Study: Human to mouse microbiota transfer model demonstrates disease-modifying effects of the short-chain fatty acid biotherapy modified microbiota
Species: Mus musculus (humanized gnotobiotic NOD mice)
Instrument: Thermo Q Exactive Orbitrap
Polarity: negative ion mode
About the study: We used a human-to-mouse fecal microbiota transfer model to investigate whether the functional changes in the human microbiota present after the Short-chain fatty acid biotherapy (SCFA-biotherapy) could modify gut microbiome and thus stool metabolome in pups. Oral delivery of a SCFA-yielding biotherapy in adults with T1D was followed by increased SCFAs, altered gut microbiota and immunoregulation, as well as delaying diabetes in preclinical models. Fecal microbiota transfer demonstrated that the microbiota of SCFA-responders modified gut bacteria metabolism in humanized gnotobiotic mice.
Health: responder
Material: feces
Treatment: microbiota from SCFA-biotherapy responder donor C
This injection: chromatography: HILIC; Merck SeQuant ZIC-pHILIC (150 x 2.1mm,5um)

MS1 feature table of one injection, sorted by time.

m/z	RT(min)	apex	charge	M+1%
304.0697	15.44	9.5e5	-	-
259.0455	15.44	8.1e5	-	-
249.0216	15.44	5.5e5	-	-
301.1163	15.44	3.4e5	-	-
187.0244	15.44	3.2e5	-	-
124.0219	15.44	3.1e5	-	-
486.0895	15.44	2.7e5	2	46
445.1926	15.44	2.5e5	-	-
271.0038	15.44	2.5e5	-	-
151.0398	15.44	2.5e5	-	-
182.0456	15.46	1.2e6	1	10
166.0143	15.46	1.2e6	-	-
146.0820	15.46	1.2e6	-	-
356.0978	15.46	6.7e5	-	-
507.1490	15.46	6.3e5	1	25
199.0247	15.46	5.9e5	-	-
301.0793	15.46	5.8e5	-	-
111.5079	15.46	3.4e5	-	-
335.1030	15.46	3.3e5	-	-
597.1900	15.46	2.6e5	-	-
244.0455	15.47	1.8e6	1	13
258.0381	15.47	1.7e6	-	-
361.0445	15.47	2.6e5	-	-
339.0626	15.49	9.6e5	1	13
247.0463	15.49	5.9e5	-	-
394.1111	15.49	4.8e5	-	-
466.1225	15.49	3.8e5	-	-
125.0063	15.49	3.6e5	-	-
429.1022	15.49	3.3e5	-	-
319.0969	15.49	3.0e5	-	-
138.0558	15.49	2.8e5	-	-
225.0991	15.49	2.5e5	-	-
236.0303	15.50	1.5e6	-	-
330.1421	15.50	8.4e5	1	19
337.0938	15.50	6.3e5	-	-
122.0245	15.50	4.5e5	-	-
167.9970	15.50	3.5e5	-	-
270.0055	15.50	3.2e5	-	-
191.0017	15.50	2.6e5	-	-
223.9633	15.50	2.4e5	-	-
343.9942	15.52	1.5e6	-	-
402.1030	15.52	1.1e6	1	20
493.2810	15.52	9.7e5	-	-
275.1244	15.52	7.1e5	-	-
576.3425	15.52	4.8e5	1	40
123.9999	15.52	4.1e5	-	-
103.0398	15.52	3.2e5	-	-
206.9966	15.52	2.8e5	-	-
419.1301	15.53	2.5e6	-	-
399.0454	15.53	4.8e5	-	-
203.1035	15.53	4.6e5	-	-
117.0038	15.53	2.9e5	-	-
259.0819	15.55	1.3e6	-	-
264.0512	15.55	4.2e5	-	-
117.0270	15.55	3.5e5	-	-
293.0451	15.55	3.0e5	-	-
117.0312	15.55	2.5e5	-	-
272.0769	15.56	6.4e5	-	-
557.1885	15.56	6.4e5	1	26
252.0041	15.56	5.9e5	-	-
357.1039	15.56	4.1e5	-	-
366.0492	15.58	7.1e5	-	-
270.1206	15.58	5.1e5	-	-
420.1338	15.58	4.7e5	-	-
459.1388	15.58	2.8e5	-	-
281.1252	15.59	8.2e5	-	-
182.0126	15.61	2.7e6	1	6
257.1252	15.61	2.0e6	1	14
117.0341	15.61	3.7e5	-	-
335.1457	15.63	1.9e6	1	18
308.0984	15.63	7.8e5	-	-
450.1986	15.63	4.6e5	-	-
117.0102	15.63	3.7e5	-	-
210.0075	15.63	2.5e5	-	-
193.0351	15.64	4.4e5	-	-
273.1452	15.66	9.2e5	-	-
99.0086	15.66	4.2e5	-	-
148.0613	15.66	3.9e5	-	-
329.1466	15.66	3.6e5	-	-
195.0408	15.67	2.1e6	1	9
284.0890	15.67	3.8e5	-	-
260.0232	15.67	2.8e5	-	-
433.1769	15.67	2.6e5	-	-
203.0671	15.69	6.2e5	-	-
443.1775	15.70	9.5e5	-	-
129.0191	15.72	1.7e6	-	-
167.0347	15.72	1.2e6	-	-
210.0516	15.72	7.0e5	-	-
343.0821	15.72	4.3e5	-	-
280.0684	15.72	3.5e5	-	-
260.0408	15.73	1.2e6	1	14
432.1737	15.73	1.0e6	-	-
358.1613	15.73	1.0e6	1	23
346.0553	15.73	9.5e5	1	14
222.0771	15.73	4.5e5	-	-
294.0828	15.73	3.5e5	-	-
408.1994	15.73	3.0e5	-	-
346.1143	15.73	2.7e5	-	-
132.0664	15.75	2.7e6	1	6
251.0557	15.75	6.6e5	-	-
322.1140	15.75	4.8e5	-	-
168.0298	15.75	2.9e5	-	-
495.1688	15.76	5.1e5	1	22
260.0881	15.76	3.1e5	-	-
405.1144	15.78	1.8e6	-	-
154.0508	15.78	7.7e5	-	-
470.1479	15.78	4.9e5	-	-
163.0398	15.79	3.0e5	-	-
468.1500	15.81	9.5e5	-	-
301.1033	15.81	4.1e5	-	-
305.0873	15.82	1.5e6	1	12
210.9916	15.82	1.5e6	1	6
365.0985	15.82	4.1e5	1	25
333.0591	15.82	3.5e5	1	28
406.1177	15.82	3.4e5	1	28
215.0561	15.82	2.5e5	-	-
293.0872	15.82	2.5e5	-	-
233.0774	15.84	6.0e5	-	-
369.1655	15.84	3.4e5	1	31
286.0662	15.84	3.2e5	-	-
296.0885	15.85	1.0e6	1	14
639.1081	15.85	6.3e5	1	32
322.0772	15.85	3.9e5	-	-
300.0710	15.85	3.8e5	-	-
460.2043	15.85	3.4e5	-	-
321.1303	15.85	2.8e5	-	-
469.1530	15.85	2.7e5	-	-
196.0700	15.87	8.4e5	1	7
232.0457	15.87	7.0e5	-	-
134.0470	15.87	4.4e5	-	-
337.0770	15.87	4.0e5	-	-
367.0868	15.87	2.9e5	-	-
212.0441	15.89	8.4e5	-	-
241.0022	15.89	4.1e5	-	-
315.1308	15.90	2.4e6	1	14
230.0666	15.93	4.8e5	-	-
108.0422	15.93	3.4e5	-	-
427.2302	15.96	2.8e5	-	-
181.0140	15.98	5.3e5	-	-
263.0771	15.98	3.0e5	-	-
176.0351	15.98	2.7e5	-	-
504.1642	15.98	2.5e5	-	-
218.0125	15.99	2.0e6	1	8
204.9809	15.99	4.7e5	-	-
160.0249	15.99	2.6e5	-	-
313.1399	16.02	8.0e5	1	19
323.1339	16.02	4.0e5	-	-
195.0297	16.02	3.1e5	-	-
299.1358	16.04	1.6e6	1	15
339.1080	16.04	5.7e5	1	13
322.0439	16.04	2.7e5	-	-
228.1714	16.05	4.2e5	-	-
305.0806	16.07	1.2e6	1	20
349.1611	16.07	5.2e5	-	-
216.1351	16.07	4.2e5	-	-
116.0173	16.09	8.7e5	-	-
258.0609	16.10	6.2e5	-	-
255.0506	16.10	4.3e5	-	-
305.1351	16.10	2.7e5	-	-
128.0174	16.12	6.6e5	-	-
286.0599	16.12	6.3e5	-	-
291.0722	16.12	3.8e5	-	-
268.0857	16.13	1.0e6	1	15
240.0181	16.13	9.9e5	1	9
281.1253	16.13	5.0e5	1	15
293.0451	16.13	4.7e5	-	-
157.0140	16.15	2.4e5	-	-
359.0614	16.16	1.0e6	1	16
240.0510	16.16	7.3e5	1	10
289.1399	16.16	5.9e5	-	-
286.0785	16.16	3.8e5	-	-
317.1470	16.16	3.8e5	-	-
221.0122	16.16	3.6e5	-	-
175.0245	16.18	2.8e6	1	7
223.0456	16.18	1.3e6	-	-
327.1556	16.19	3.4e5	-	-
255.1348	16.19	2.4e5	-	-
421.1394	16.21	4.2e5	1	23
218.0667	16.22	1.4e6	1	8
212.0231	16.22	6.5e5	-	-
321.0870	16.22	5.8e5	-	-
219.0619	16.22	3.3e5	-	-
280.1037	16.22	2.6e5	-	-
259.0454	16.24	6.6e5	-	-
272.0895	16.24	2.7e5	-	-
333.0589	16.26	4.5e5	-	-
173.0089	16.26	3.1e5	-	-
301.1163	16.26	3.0e5	-	-
286.0024	16.27	1.1e6	-	-
167.9970	16.27	1.1e6	-	-
333.0821	16.27	3.4e5	-	-
260.0229	16.30	6.3e5	1	11
247.0302	16.32	3.2e5	-	-
371.0822	16.36	8.2e5	1	14
142.4975	16.36	3.8e5	-	-
352.0877	16.38	3.6e5	-	-
230.0302	16.40	2.1e6	1	11
168.0300	16.40	8.4e5	1	11
291.1194	16.40	4.3e5	-	-
433.1807	16.40	3.8e5	1	26
